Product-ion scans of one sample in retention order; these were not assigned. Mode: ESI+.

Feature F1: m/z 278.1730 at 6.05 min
276.1574:0.13 / 278.1723:1.00

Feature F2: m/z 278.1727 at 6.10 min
120.0804:0.03 / 184.0759:0.04 / 261.1426:0.06 / 276.1572:0.13 / 278.1726:1.00

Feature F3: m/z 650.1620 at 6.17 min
120.0652:0.04 / 187.0543:0.20 / 199.0542:0.07 / 216.0802:0.08 / 227.0483:0.07 / 228.0804:0.06 / 244.0738:0.11 / 246.0894:0.07 / 650.1604:1.00

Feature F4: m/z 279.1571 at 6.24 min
137.0462:0.11 / 261.1465:0.31 / 263.1632:0.08 / 279.1563:1.00

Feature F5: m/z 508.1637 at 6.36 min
85.0283:0.03 / 183.0676:0.30 / 184.0713:0.04 / 216.0477:1.00 / 217.0516:0.13 / 508.1614:0.10

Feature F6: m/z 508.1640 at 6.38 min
183.0676:0.29 / 184.0706:0.04 / 189.0367:0.03 / 216.0474:1.00 / 217.0505:0.13 / 218.0431:0.03 / 508.1642:0.08

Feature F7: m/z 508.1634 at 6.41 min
183.0676:0.31 / 184.0714:0.05 / 216.0478:1.00 / 217.0518:0.11 / 508.1617:0.10

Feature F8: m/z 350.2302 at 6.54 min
137.0457:0.03 / 348.2133:0.15 / 350.2298:1.00

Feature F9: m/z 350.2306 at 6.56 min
137.0452:0.03 / 348.2140:0.16 / 350.2301:1.00

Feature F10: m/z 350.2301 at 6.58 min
137.0452:0.04 / 348.2155:0.24 / 350.2304:1.00

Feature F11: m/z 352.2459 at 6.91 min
350.2298:0.12 / 352.2456:1.00

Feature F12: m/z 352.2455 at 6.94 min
350.2306:0.12 / 352.2453:1.00

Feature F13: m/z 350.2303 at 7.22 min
348.2132:0.05 / 350.2296:1.00

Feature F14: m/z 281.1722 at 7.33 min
279.1566:0.33 / 281.1720:1.00

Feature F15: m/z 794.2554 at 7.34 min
141.0107:0.07 / 159.0231:0.04 / 184.0541:0.87 / 185.0573:0.10 / 198.0328:0.06 / 212.0490:0.15 / 241.0754:0.98 / 242.0789:0.09 / 269.0707:0.15 / 271.1078:1.00 / 272.1102:0.10 / 299.1028:0.14 / 439.1375:0.15 / 496.1604:0.16 / 539.1698:0.09 / 567.1646:0.34 / 568.1681:0.09 / 794.2549:0.49

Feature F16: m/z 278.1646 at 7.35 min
79.0539:0.30 / 81.0699:0.91 / 93.0699:0.68 / 95.0848:1.00 / 107.0857:0.41 / 121.1010:0.42 / 223.1704:0.40

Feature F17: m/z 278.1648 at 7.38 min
81.0694:0.72 / 91.0542:0.42 / 93.0693:0.60 / 95.0852:1.00 / 109.1011:0.77 / 121.1013:0.54 / 123.1164:0.47 / 135.1170:0.42 / 149.0728:0.49 / 157.0699:0.52 / 158.0768:0.47 / 223.1686:0.68 / 235.1673:0.68 / 241.1803:0.62

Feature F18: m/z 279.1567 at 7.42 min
95.0851:0.01 / 279.1566:1.00

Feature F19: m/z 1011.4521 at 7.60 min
196.1078:0.10 / 209.0920:0.21 / 224.1028:0.09 / 226.1184:0.26 / 236.1030:0.11 / 237.0876:0.07 / 250.1182:0.05 / 254.1134:0.37 / 282.1447:0.05 / 308.1613:0.09 / 431.2054:0.04 / 449.2140:0.38 / 450.2174:0.10 / 459.1997:0.06 / 477.2101:0.13 / 702.3192:0.05 / 730.3120:0.04 / 1011.4504:1.00

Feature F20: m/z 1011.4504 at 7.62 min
196.1081:0.11 / 209.0921:0.22 / 224.1029:0.09 / 226.1187:0.25 / 236.1035:0.10 / 237.0869:0.08 / 250.1190:0.05 / 254.1139:0.34 / 255.1174:0.04 / 282.1442:0.05 / 308.1599:0.10 / 431.2036:0.06 / 449.2142:0.38 / 450.2183:0.08 / 459.2008:0.07 / 477.2088:0.10 / 702.3201:0.05 / 1011.4521:1.00

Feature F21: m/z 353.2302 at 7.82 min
91.0538:0.01 / 93.0692:0.01 / 95.0858:0.02 / 351.2144:0.10 / 353.2299:1.00

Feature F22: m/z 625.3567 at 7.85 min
209.0789:0.09 / 295.1152:1.00 / 296.1192:0.16 / 351.2143:0.05 / 352.2468:0.07 / 353.2299:0.44 / 354.2329:0.09

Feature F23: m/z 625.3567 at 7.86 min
209.0788:0.08 / 295.1155:1.00 / 296.1192:0.11 / 351.2142:0.05 / 352.2467:0.05 / 353.2301:0.43 / 354.2337:0.06 / 623.0286:0.03

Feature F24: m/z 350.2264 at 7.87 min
81.0692:0.19 / 95.0852:0.21 / 155.1064:0.21 / 350.2304:1.00

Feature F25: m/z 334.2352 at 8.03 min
91.0547:0.06 / 332.2186:0.10 / 334.2354:1.00

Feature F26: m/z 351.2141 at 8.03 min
334.2356:0.05 / 349.1992:0.15 / 351.2140:1.00

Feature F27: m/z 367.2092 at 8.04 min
281.1724:0.05 / 365.1921:0.18 / 367.2082:1.00

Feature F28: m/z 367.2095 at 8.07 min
281.1715:0.04 / 365.1942:0.14 / 367.2088:1.00

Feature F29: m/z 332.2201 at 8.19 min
79.0539:0.03 / 81.0695:0.05 / 95.0859:0.06 / 107.0857:0.05 / 109.1013:0.03 / 330.2043:0.06 / 332.2192:1.00

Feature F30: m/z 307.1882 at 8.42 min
305.1726:0.33 / 307.1883:1.00

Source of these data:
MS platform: impact II
Run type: blank
Method: positive mode, impact II
Data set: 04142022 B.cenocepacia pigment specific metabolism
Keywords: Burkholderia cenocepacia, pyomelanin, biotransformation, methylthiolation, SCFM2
